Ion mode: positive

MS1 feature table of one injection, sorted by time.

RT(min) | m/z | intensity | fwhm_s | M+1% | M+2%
9.29 | 242.285 | 7.6e1 | 11 | - | -
9.29 | 141.960 | 5.9e1 | 4 | - | -
9.29 | 102.014 | 4.7e1 | 13 | - | -
9.33 | 153.955 | 3.1e1 | 5 | - | -
9.34 | 409.164 | 4.6e1 | 12 | - | -
9.34 | 111.987 | 3.8e1 | 9 | - | -
9.37 | 432.242 | 6.8e1 | 8 | - | -
9.37 | 154.991 | 4.3e1 | 4 | - | -
9.38 | 159.966 | 3.0e1 | 18 | - | -
9.39 | 102.018 | 4.4e1 | 6 | - | -
9.39 | 103.507 | 3.2e1 | 17 | - | -
9.39 | 141.963 | 6.8e1 | 14 | - | -
9.40 | 149.955 | 6.6e1 | 28 | - | -
9.44 | 169.978 | 3.1e1 | 12 | - | -
9.47 | 151.955 | 4.1e1 | 16 | - | -
9.47 | 171.994 | 3.1e1 | 8 | - | -
9.49 | 242.285 | 5.6e1 | 12 | - | -
9.51 | 154.989 | 4.7e1 | 7 | - | -
9.59 | 153.956 | 3.3e1 | 9 | - | -
9.61 | 102.509 | 5.2e1 | 39 | - | -
9.61 | 169.980 | 3.3e1 | 9 | - | -
9.68 | 139.990 | 3.8e1 | 16 | - | -
9.68 | 121.961 | 3.0e1 | 17 | - | -
9.69 | 153.952 | 3.5e1 | 11 | - | -
9.70 | 143.039 | 3.3e1 | 12 | - | -
9.75 | 158.004 | 9.9e1 | 206 | - | -
9.76 | 169.978 | 3.1e1 | 30 | - | -
9.78 | 111.987 | 3.2e1 | 6 | - | -
9.80 | 171.992 | 3.1e1 | 7 | - | -
9.83 | 169.982 | 3.1e1 | 5 | - | -
9.83 | 156.975 | 3.1e1 | 4 | - | -
9.83 | 242.288 | 4.0e1 | 4 | - | -
9.88 | 141.964 | 5.5e1 | 5 | - | -
9.89 | 111.988 | 3.7e1 | 5 | - | -
9.90 | 153.951 | 3.4e1 | 19 | - | -
9.93 | 154.987 | 3.7e1 | 5 | - | -
9.95 | 102.014 | 4.0e1 | 31 | - | -
9.99 | 130.007 | 6.0e1 | 4 | - | -
10.01 | 186.960 | 8.5e1 | 30 | - | -
10.01 | 337.235 | 5.1e1 | 23 | - | -
